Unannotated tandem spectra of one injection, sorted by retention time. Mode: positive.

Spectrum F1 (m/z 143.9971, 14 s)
72.9375	38
84.9598	945
97.0077	71
102.9704	241
114.9656	33
116.9722	149
120.0237	75
120.9810	125
121.9664	227
122.0195	999

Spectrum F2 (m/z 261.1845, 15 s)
57.0704	398
84.9602	75
103.0899	49
159.1793	40
205.1253	78
213.2201	52
237.9104	132
241.1728	41
255.9485	46
261.1843	999

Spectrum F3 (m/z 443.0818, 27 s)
137.0461	49
152.0568	313
159.0278	89
174.0389	79
175.0019	567
175.1191	97
306.0802	48
307.0432	999
308.0462	158
309.0422	81

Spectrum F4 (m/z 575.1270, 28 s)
159.0279	40
174.0389	147
175.0019	217
306.0801	110
307.0433	999
308.0463	145
309.0421	67
485.3023	28

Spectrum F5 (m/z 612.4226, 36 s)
130.0518	324
131.0468	175
177.0330	743
179.0509	82
199.0744	111
209.0082	205
211.0234	85
231.0431	999
235.0202	353
355.0744	444

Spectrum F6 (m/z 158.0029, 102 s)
55.9349	280
97.0076	391
106.9920	340
113.9637	171
125.0027	999
125.9611	115
128.9509	311
135.9456	160
146.9615	257
153.9559	140

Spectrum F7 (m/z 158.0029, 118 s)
55.9349	259
97.0076	360
106.9919	345
113.9638	143
125.0027	999
128.9508	275
131.9743	96
135.9456	138
146.9614	246
153.9559	125

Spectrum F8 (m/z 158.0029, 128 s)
55.9349	274
90.9476	87
97.0076	369
106.9920	380
113.9638	95
125.0027	999
128.9509	303
135.9456	153
146.9615	240
153.9558	144

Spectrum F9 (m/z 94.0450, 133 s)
56.9656	31
62.0246	45
67.0545	72
71.0294	999
71.0739	41
72.0281	113
80.0346	285
81.0340	55
84.0156	27

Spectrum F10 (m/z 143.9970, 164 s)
62.9295	108
79.0180	196
84.9598	579
88.0232	169
97.0076	75
102.9704	163
103.9557	67
120.9809	93
121.9663	756
122.0194	999

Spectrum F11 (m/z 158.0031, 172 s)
55.9349	248
97.0077	444
106.9920	355
113.9638	89
125.0027	999
125.9612	85
128.9509	282
135.9456	137
146.9615	250
153.9560	125

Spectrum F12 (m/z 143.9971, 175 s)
62.9295	117
79.0180	273
84.9598	527
88.0232	180
97.0076	78
102.9703	146
120.0238	75
120.9810	98
121.9663	807
122.0194	999

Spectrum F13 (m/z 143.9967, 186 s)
62.9294	129
79.0180	315
84.9598	540
88.0231	239
102.9703	170
103.9555	81
120.0238	67
120.9810	76
121.9663	946
122.0194	999

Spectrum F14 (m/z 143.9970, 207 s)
62.9295	132
79.0187	57
84.9598	508
97.0077	82
102.9704	137
103.9557	76
120.0238	45
120.9810	76
121.9664	999
122.0194	906

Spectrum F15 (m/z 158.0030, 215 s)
55.9349	281
97.0077	393
106.9921	320
113.9642	84
125.0028	999
125.9611	102
128.9510	349
135.9459	194
146.9616	305
153.9561	141

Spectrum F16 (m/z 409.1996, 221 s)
51.9842	50
140.0691	67
187.0549	85
223.0676	130
236.8647	81
241.0770	255
322.0002	81
369.0648	67
391.1862	486
409.2047	999

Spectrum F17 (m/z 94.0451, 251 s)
62.0246	22
67.0546	71
71.0294	999
72.0282	133
80.0345	297
81.0339	46
91.0020	56
92.0004	49

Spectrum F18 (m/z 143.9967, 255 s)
62.9294	151
79.0180	155
84.9598	285
88.0232	122
99.0441	39
102.9702	74
103.9555	81
120.9811	43
121.9663	999
122.0193	553

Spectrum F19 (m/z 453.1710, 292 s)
79.0549	22
114.0779	18
119.0864	22
140.0698	24
184.0736	22
204.8700	23
233.9081	22
283.2301	43
333.9729	21
453.1677	999

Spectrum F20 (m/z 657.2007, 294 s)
86.0964	27
498.1508	48
557.1629	311
558.1667	130
559.1779	22
616.1765	999
617.1795	470
618.1818	75

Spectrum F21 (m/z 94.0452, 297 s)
67.0546	111
71.0294	999
72.0281	163
80.0346	268
81.0339	54
91.0019	78
91.9995	76

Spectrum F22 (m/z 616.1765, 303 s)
313.2733	14
498.1497	101
499.1535	39
543.1477	12
557.1633	444
558.1664	191
559.1707	25
616.1766	999

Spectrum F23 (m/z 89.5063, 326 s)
55.9349	49
57.9352	93
71.9405	25
72.9373	350
74.9978	48
77.9988	48
84.9457	26
86.0063	35
87.0041	999
88.0042	560

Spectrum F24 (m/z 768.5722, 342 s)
60.0812	21
81.0700	21
86.0965	143
95.0855	24
124.9999	45
146.9819	102
184.0735	999
185.0770	49

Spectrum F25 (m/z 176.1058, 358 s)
82.0527	508
94.0526	164
95.0604	270
108.0683	99
120.0557	74
134.0715	491
135.0793	999
136.0844	81
161.0820	88
176.1058	702

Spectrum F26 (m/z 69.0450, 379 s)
68.0498	192
69.0450	999

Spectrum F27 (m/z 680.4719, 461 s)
57.0704	239
327.0780	126
383.1407	377
439.2032	627
440.2073	186
495.2666	999
496.2699	388
551.3307	347
552.3321	132
607.3913	276

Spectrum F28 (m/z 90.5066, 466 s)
56.9652	28
57.9352	150
59.9306	61
72.9373	57
74.9376	38
84.9457	73
86.9412	30
87.0041	122
88.0042	999
89.0019	461

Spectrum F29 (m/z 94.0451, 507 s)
53.9398	40
54.0345	34
56.9657	98
64.9553	38
67.0550	109
70.9425	32
71.0294	999
72.0281	151
80.0345	240
84.0156	57

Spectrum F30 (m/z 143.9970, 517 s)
84.9598	974
97.0077	77
99.0441	72
102.9703	247
116.9721	182
118.9675	55
120.0238	84
120.9810	143
121.9663	344
122.0194	999

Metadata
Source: Mus musculus
Mass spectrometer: Q-Exactive
Preparation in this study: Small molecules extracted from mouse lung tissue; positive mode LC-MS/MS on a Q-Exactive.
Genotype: LDLR knockout
Method: positive mode LC-MS/MS, Q-Exactive
Medium: high-fat diet
Material: lung tissue
Dataset: Mouse Lung Tissue Extract
MassIVE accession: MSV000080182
